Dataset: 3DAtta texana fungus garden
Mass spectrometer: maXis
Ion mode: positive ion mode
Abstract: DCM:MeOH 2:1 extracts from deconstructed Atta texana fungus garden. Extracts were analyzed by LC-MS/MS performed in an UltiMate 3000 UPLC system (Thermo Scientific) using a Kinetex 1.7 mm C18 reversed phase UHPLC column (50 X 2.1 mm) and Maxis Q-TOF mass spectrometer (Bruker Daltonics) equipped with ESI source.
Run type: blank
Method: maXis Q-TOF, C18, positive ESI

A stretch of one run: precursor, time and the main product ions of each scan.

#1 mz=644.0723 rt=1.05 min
peaks <- data.frame(mass_to_charge = c(161.0379, 206.9954, 238.0842, 239.1528, 242.9735, 263.1473, 271.1056, 275.2370, 283.1977, 301.1479, 311.0168, 318.2066, 350.9167, 354.1021, 357.0736, 363.0652, 379.0681, 386.8374, 388.9464, 423.1290, 438.0244, 525.0563, 549.2155, 561.7896, 602.0797, 606.6908, 622.0880, 644.0746),
  I = c(46, 44, 79, 52, 61, 68, 50, 65, 48, 45, 49, 50, 57, 55, 76, 52, 64, 43, 53, 67, 45, 53, 48, 64, 224, 78, 45, 1000))

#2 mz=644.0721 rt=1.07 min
peaks <- data.frame(mass_to_charge = c(167.0634, 168.0327, 175.0493, 177.1053, 202.0738, 203.1244, 261.1582, 261.1869, 263.1164, 267.0147, 288.9585, 296.1000, 311.1749, 313.1374, 315.1764, 373.1875, 386.1100, 394.0062, 433.2168, 480.9394, 497.0265, 506.1023, 582.0576, 602.0699, 604.0854, 620.0017, 622.0664, 644.0801),
  I = c(75, 94, 104, 85, 115, 83, 75, 70, 81, 72, 84, 114, 79, 118, 72, 84, 76, 96, 88, 111, 78, 76, 85, 218, 128, 146, 191, 1000))

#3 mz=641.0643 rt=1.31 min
peaks <- data.frame(mass_to_charge = c(216.0878, 253.1511, 295.0775, 334.9851, 341.2502, 363.2166, 366.8240, 369.2876, 379.0199, 385.9454, 396.0261, 399.0361, 409.0585, 414.0901, 428.2397, 429.2061, 433.0826, 434.9765, 439.1669, 453.1019, 473.1473, 476.0095, 480.0394, 529.9800, 543.2473, 555.2922, 559.3389, 602.0825),
  I = c(166, 163, 106, 131, 104, 106, 120, 123, 92, 117, 137, 146, 120, 106, 123, 93, 143, 90, 131, 103, 109, 123, 117, 110, 95, 92, 95, 1000))

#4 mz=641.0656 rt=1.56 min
peaks <- data.frame(mass_to_charge = c(247.1589, 250.1146, 262.2080, 265.9709, 272.9427, 300.9920, 301.1820, 316.9894, 357.0866, 359.2742, 371.0915, 393.1531, 415.0584, 430.1644, 443.2747, 450.7111, 454.0272, 485.1162, 486.8481, 488.3531, 503.8621, 522.2821, 540.0804, 547.9890, 570.4980, 602.0807, 603.0876, 641.0642),
  I = c(194, 162, 213, 150, 164, 199, 162, 199, 166, 146, 169, 148, 152, 152, 171, 185, 176, 194, 155, 169, 169, 148, 171, 159, 176, 1000, 238, 180))

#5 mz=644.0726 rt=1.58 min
peaks <- data.frame(mass_to_charge = c(143.0273, 245.1767, 248.0215, 324.9837, 338.9934, 371.0836, 373.1497, 387.1784, 394.0197, 409.0863, 415.0438, 417.0514, 425.2236, 442.9628, 445.0258, 453.0277, 485.4197, 508.2683, 511.0523, 522.0622, 558.0684, 563.0494, 582.0786, 602.0814, 607.0087, 608.1470, 640.0446, 644.0703),
  I = c(64, 78, 52, 40, 64, 69, 48, 75, 102, 48, 56, 42, 70, 41, 40, 61, 39, 54, 61, 47, 48, 54, 80, 113, 69, 39, 50, 1000))

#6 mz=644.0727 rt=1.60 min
peaks <- data.frame(mass_to_charge = c(219.0782, 221.0426, 239.0140, 251.0457, 257.1028, 267.1406, 280.9919, 286.9446, 289.9742, 311.1400, 327.0340, 333.0349, 333.2039, 356.1637, 366.0082, 370.2011, 375.1371, 381.1578, 412.0708, 414.9887, 425.1252, 445.1091, 468.1667, 512.8234, 582.0704, 602.0828, 624.0007, 644.0754),
  I = c(96, 59, 85, 64, 73, 112, 77, 65, 73, 90, 69, 91, 68, 78, 62, 94, 63, 71, 61, 65, 67, 76, 68, 76, 115, 207, 65, 1000))

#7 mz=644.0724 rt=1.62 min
peaks <- data.frame(mass_to_charge = c(163.0880, 209.1482, 223.0111, 256.0175, 263.9854, 289.1323, 289.1700, 297.1616, 309.0515, 313.2544, 323.1702, 328.9975, 329.1562, 367.0751, 393.0500, 409.0328, 422.9188, 424.9849, 487.6606, 503.2265, 560.0070, 582.0761, 582.1170, 602.0457, 602.0806, 602.1966, 603.0712, 644.0756),
  I = c(68, 68, 96, 80, 58, 58, 60, 53, 63, 63, 67, 54, 64, 60, 58, 63, 53, 57, 59, 53, 72, 53, 53, 99, 242, 107, 60, 1000))

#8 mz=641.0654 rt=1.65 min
peaks <- data.frame(mass_to_charge = c(120.9860, 142.9440, 251.1458, 254.0164, 259.1582, 292.0171, 292.1742, 293.1413, 315.2587, 318.3136, 319.2178, 355.0190, 366.0438, 398.0241, 429.2371, 436.1273, 449.0905, 453.2889, 475.1853, 482.9484, 496.1803, 500.3613, 539.5315, 540.0541, 542.0634, 602.0774, 604.0949, 641.0663),
  I = c(193, 206, 212, 255, 311, 219, 209, 242, 346, 353, 297, 229, 399, 206, 193, 239, 239, 271, 216, 225, 268, 199, 284, 729, 474, 1000, 212, 366))

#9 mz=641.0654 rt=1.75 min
peaks <- data.frame(mass_to_charge = c(191.0320, 231.0864, 231.9127, 237.1105, 289.0432, 291.1493, 294.1923, 312.3053, 332.0165, 353.2155, 353.2771, 381.8304, 411.9922, 435.1377, 444.2753, 449.2018, 456.8931, 473.1022, 487.2623, 502.2602, 526.1807, 545.1136, 545.2505, 582.0602, 583.0751, 602.0814, 603.0837, 623.1127),
  I = c(131, 117, 92, 112, 81, 101, 81, 109, 103, 143, 87, 91, 105, 114, 97, 83, 108, 97, 101, 101, 113, 99, 95, 170, 104, 1000, 139, 114))

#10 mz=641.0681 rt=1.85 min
peaks <- data.frame(mass_to_charge = c(247.9606, 250.9556, 302.9774, 305.1885, 326.1593, 327.2104, 328.0259, 328.1314, 332.9546, 338.0360, 341.7212, 357.1383, 380.0623, 414.3044, 451.0365, 452.2386, 479.0576, 485.2610, 501.0956, 540.0681, 545.1353, 582.0801, 602.0871, 603.0888, 610.1657, 620.0016, 623.0922, 641.0662),
  I = c(109, 110, 114, 142, 91, 118, 110, 107, 93, 131, 122, 93, 99, 104, 98, 154, 155, 93, 138, 192, 114, 181, 1000, 402, 91, 98, 106, 365))

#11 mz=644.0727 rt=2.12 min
peaks <- data.frame(mass_to_charge = c(170.9657, 227.8748, 241.0721, 254.1795, 267.1467, 269.1257, 270.1045, 289.1347, 301.2446, 308.0220, 328.1954, 336.9613, 352.0997, 352.9807, 353.9884, 360.1194, 367.1671, 373.1503, 399.2895, 457.9415, 470.2036, 478.9978, 495.2408, 562.0630, 602.0877, 603.2709, 622.0920, 644.0792),
  I = c(59, 44, 47, 40, 54, 38, 62, 53, 54, 58, 47, 38, 62, 38, 61, 43, 60, 60, 62, 41, 47, 88, 53, 74, 180, 60, 80, 1000))

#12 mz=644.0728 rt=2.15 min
peaks <- data.frame(mass_to_charge = c(185.1112, 195.0461, 231.1223, 247.1527, 249.1704, 266.9681, 285.1022, 288.9468, 301.0716, 309.9800, 333.8111, 348.0591, 368.7978, 393.0727, 394.0131, 394.1035, 421.1284, 456.0312, 518.0701, 537.2875, 543.0427, 543.0814, 549.2411, 582.0731, 589.3688, 602.0917, 624.1506, 644.0677),
  I = c(59, 57, 65, 85, 97, 64, 64, 87, 97, 61, 59, 59, 83, 57, 73, 98, 60, 71, 72, 60, 66, 58, 59, 147, 59, 190, 61, 1000))

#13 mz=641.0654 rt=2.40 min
peaks <- data.frame(mass_to_charge = c(110.0823, 211.0947, 222.1595, 239.1409, 254.2063, 292.1421, 297.1697, 298.8474, 311.1759, 323.0566, 329.2008, 335.1072, 359.0755, 366.0563, 386.4494, 421.2733, 440.0777, 446.2040, 459.1673, 471.0782, 499.1077, 503.2838, 519.1003, 529.0493, 602.0786, 602.9699, 622.0634, 641.0728),
  I = c(159, 114, 187, 140, 144, 156, 124, 130, 123, 147, 149, 166, 144, 144, 152, 117, 173, 137, 117, 116, 117, 154, 147, 123, 1000, 133, 131, 519))

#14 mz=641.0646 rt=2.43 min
peaks <- data.frame(mass_to_charge = c(173.0559, 235.0912, 235.1137, 249.1681, 274.0903, 276.8784, 317.2004, 323.1629, 324.1829, 343.0236, 349.1813, 349.9798, 351.2286, 380.2028, 400.8806, 413.0724, 439.1732, 441.9513, 442.9744, 445.8100, 453.2279, 508.1398, 539.0075, 539.1061, 602.0724, 618.9836, 622.0873, 641.0584),
  I = c(126, 139, 125, 141, 212, 149, 130, 133, 128, 221, 116, 133, 119, 173, 126, 149, 116, 125, 133, 117, 130, 167, 126, 164, 1000, 125, 119, 400))

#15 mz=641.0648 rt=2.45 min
peaks <- data.frame(mass_to_charge = c(157.1526, 189.1069, 227.1370, 241.0973, 242.1676, 251.1519, 273.1420, 281.0090, 283.9850, 289.2214, 313.1225, 347.0313, 349.2300, 363.0133, 365.1543, 366.1608, 372.0525, 383.1548, 400.9344, 403.2492, 413.3097, 425.2011, 451.9882, 485.1218, 543.2324, 602.0339, 602.0811, 603.1063),
  I = c(120, 89, 110, 78, 117, 78, 83, 107, 93, 96, 84, 78, 97, 99, 119, 82, 78, 94, 81, 83, 112, 104, 79, 91, 84, 221, 1000, 90))

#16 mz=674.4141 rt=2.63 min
peaks <- data.frame(mass_to_charge = c(147.0906, 233.1486, 244.1544, 245.1578, 261.1512, 407.2376, 504.2903, 505.2929, 674.4082),
  I = c(99, 169, 1000, 193, 137, 116, 300, 48, 47))

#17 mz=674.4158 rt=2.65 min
peaks <- data.frame(mass_to_charge = c(147.0948, 171.1281, 227.1274, 233.1517, 244.1540, 245.1560, 261.1476, 407.2377, 504.2965, 505.2942),
  I = c(100, 41, 61, 145, 1000, 122, 43, 76, 144, 45))

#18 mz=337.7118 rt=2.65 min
peaks <- data.frame(mass_to_charge = c(107.0991, 109.0736, 130.0643, 130.0925, 136.0900, 141.0858, 143.1318, 147.0897, 161.1086, 164.1648, 171.1339, 172.0562, 198.1568, 209.1509, 225.0626, 227.1283, 233.1474, 237.0643, 244.1555, 245.1154, 245.1585, 247.8468, 259.0783, 261.1581, 269.1891, 291.1510, 293.0126, 334.1982),
  I = c(79, 52, 195, 63, 260, 60, 649, 223, 67, 62, 63, 53, 62, 57, 66, 156, 289, 58, 1000, 52, 188, 65, 55, 134, 58, 59, 55, 70))

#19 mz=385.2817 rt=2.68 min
peaks <- data.frame(mass_to_charge = c(116.0790, 127.1000, 136.1131, 143.1363, 145.0280, 153.0364, 155.0989, 169.1544, 171.1598, 181.0765, 189.1384, 196.1688, 198.1470, 205.1158, 215.1615, 216.1654, 217.1672, 231.1694, 249.1643, 255.1136, 255.1629, 266.1550, 272.1833, 302.1902, 314.6886, 328.2640, 346.2659),
  I = c(43, 246, 58, 41, 45, 49, 181, 163, 43, 42, 53, 57, 43, 48, 1000, 55, 49, 40, 51, 61, 89, 60, 216, 56, 53, 42, 49))

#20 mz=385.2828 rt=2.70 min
peaks <- data.frame(mass_to_charge = c(127.1006, 155.0996, 169.1488, 215.1611, 216.1616, 226.1750, 255.1592, 268.1916, 272.1878, 273.1939),
  I = c(301, 381, 64, 1000, 141, 52, 59, 50, 229, 58))

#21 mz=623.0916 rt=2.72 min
peaks <- data.frame(mass_to_charge = c(126.0052, 269.9630, 287.9779, 289.9734, 290.9561, 291.9699, 329.9915, 331.9871, 350.0009, 351.9950, 353.9905, 394.0082, 396.0067, 414.0180, 416.0146, 456.0324, 458.0276, 476.0384, 478.0354, 540.0583, 541.0626, 558.0700, 623.0922),
  I = c(41, 52, 41, 64, 45, 54, 44, 124, 50, 85, 48, 244, 45, 165, 147, 195, 70, 238, 402, 980, 95, 317, 1000))

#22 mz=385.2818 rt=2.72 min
peaks <- data.frame(mass_to_charge = c(110.0828, 119.0998, 127.0999, 135.1397, 149.0354, 155.0968, 160.1194, 163.1007, 171.1394, 181.1382, 187.0501, 188.1362, 193.1204, 215.1623, 216.1695, 218.0643, 218.1509, 220.0691, 223.1129, 246.0913, 255.1630, 266.1627, 267.0540, 272.1874, 317.1376, 325.1317, 349.2112, 359.2783),
  I = c(96, 88, 318, 78, 107, 368, 93, 79, 87, 74, 94, 92, 78, 1000, 89, 78, 89, 77, 80, 99, 88, 102, 77, 236, 94, 78, 88, 75))

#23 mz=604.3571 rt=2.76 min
peaks <- data.frame(mass_to_charge = c(136.0893, 162.0670, 169.1509, 188.1207, 197.1496, 227.1276, 228.1268, 233.1516, 245.1364, 246.1428, 261.1506, 262.1574, 291.1619, 317.0882, 326.2023, 327.2041, 331.2469, 342.2005, 360.2265, 361.2375, 441.2765, 442.2902, 461.2952, 462.2894, 489.2758, 490.2899, 523.7665, 604.3641),
  I = c(324, 70, 484, 86, 539, 496, 94, 531, 76, 83, 1000, 158, 93, 76, 972, 120, 77, 93, 176, 118, 167, 106, 136, 114, 709, 127, 72, 384))

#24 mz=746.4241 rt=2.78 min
peaks <- data.frame(mass_to_charge = c(178.0627, 192.0512, 195.1034, 217.1538, 218.1553, 226.1793, 244.1893, 245.1540, 245.1961, 259.0984, 292.1572, 339.1978, 356.1633, 357.1652, 391.2765, 411.2397, 412.2087, 475.2483, 476.2674, 477.2668, 488.3355, 503.2378, 543.2095, 622.0929, 682.4179, 683.4277, 684.4310, 746.4272),
  I = c(75, 58, 68, 410, 77, 238, 1000, 95, 160, 157, 115, 55, 161, 69, 92, 84, 55, 86, 62, 75, 188, 62, 66, 85, 469, 207, 92, 872))

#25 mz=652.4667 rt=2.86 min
peaks <- data.frame(mass_to_charge = c(130.0627, 147.0903, 169.1492, 185.1813, 197.1449, 213.1832, 227.1217, 244.1546, 245.1619, 246.1732, 267.2418, 269.0510, 310.2417, 314.0741, 349.2474, 379.1498, 381.3324, 382.0410, 390.9607, 390.9956, 403.2786, 430.0601, 440.2956, 441.3058, 453.1787, 498.1110, 602.0898, 622.0959),
  I = c(66, 213, 157, 162, 109, 149, 64, 1000, 114, 54, 52, 55, 193, 58, 52, 49, 51, 49, 49, 48, 48, 56, 215, 102, 51, 50, 108, 57))

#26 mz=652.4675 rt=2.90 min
peaks <- data.frame(mass_to_charge = c(147.0933, 169.1508, 185.1848, 197.1556, 213.1834, 227.1245, 244.1535, 245.1542, 310.2455, 413.3037, 440.2911, 602.0914),
  I = c(128, 178, 95, 72, 138, 71, 1000, 163, 124, 44, 132, 51))

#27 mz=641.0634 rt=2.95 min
peaks <- data.frame(mass_to_charge = c(150.1134, 196.0794, 273.1028, 298.1101, 299.1775, 302.1047, 311.9995, 315.1863, 341.9781, 416.0793, 422.1939, 431.2712, 440.9918, 455.1069, 478.0640, 489.0602, 489.1208, 494.9835, 496.9656, 517.0002, 523.1827, 537.1381, 582.0776, 595.2205, 602.0770, 603.0901, 622.1268, 630.8759),
  I = c(136, 161, 142, 177, 177, 207, 157, 150, 156, 140, 143, 143, 152, 156, 203, 140, 163, 150, 157, 179, 147, 140, 260, 154, 1000, 448, 166, 165))

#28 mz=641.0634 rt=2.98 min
peaks <- data.frame(mass_to_charge = c(205.1294, 207.0521, 214.1433, 223.1177, 270.0261, 278.1125, 304.1183, 316.8019, 339.2068, 366.1770, 375.8718, 382.0627, 384.0562, 434.1028, 473.2759, 477.1908, 480.0056, 485.1963, 525.2893, 540.5757, 541.1761, 543.2267, 563.3203, 570.2504, 576.3162, 583.0727, 602.0802, 603.1074),
  I = c(161, 192, 155, 128, 138, 162, 224, 138, 133, 150, 161, 123, 126, 150, 180, 131, 173, 145, 130, 214, 126, 121, 117, 169, 117, 123, 1000, 264))

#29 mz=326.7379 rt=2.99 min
peaks <- data.frame(mass_to_charge = c(109.0781, 130.0617, 135.1299, 140.0509, 147.0930, 169.1163, 169.1516, 181.0353, 183.1692, 185.1852, 197.1479, 201.0872, 211.1639, 213.1814, 227.1210, 228.1371, 230.1278, 237.1311, 244.1543, 245.1554, 267.1772, 283.0699, 292.2512, 307.0839, 310.2437, 323.1987, 325.1959, 325.2358),
  I = c(166, 184, 57, 61, 290, 54, 524, 54, 63, 366, 205, 55, 81, 411, 252, 58, 57, 68, 1000, 98, 74, 59, 55, 67, 141, 76, 83, 79))

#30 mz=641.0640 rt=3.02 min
peaks <- data.frame(mass_to_charge = c(168.8783, 267.1153, 288.0844, 311.1519, 349.2524, 367.1548, 379.1418, 382.0536, 394.8864, 399.2159, 410.1427, 410.7283, 411.1316, 413.2856, 415.1005, 461.1160, 474.2691, 475.2520, 500.0024, 540.0380, 541.0398, 563.0418, 581.6902, 583.1002, 602.0872, 603.0790, 622.0842, 641.0579),
  I = c(90, 78, 82, 82, 86, 78, 76, 81, 113, 101, 113, 88, 97, 197, 116, 81, 104, 103, 90, 121, 115, 90, 96, 97, 1000, 206, 102, 178))
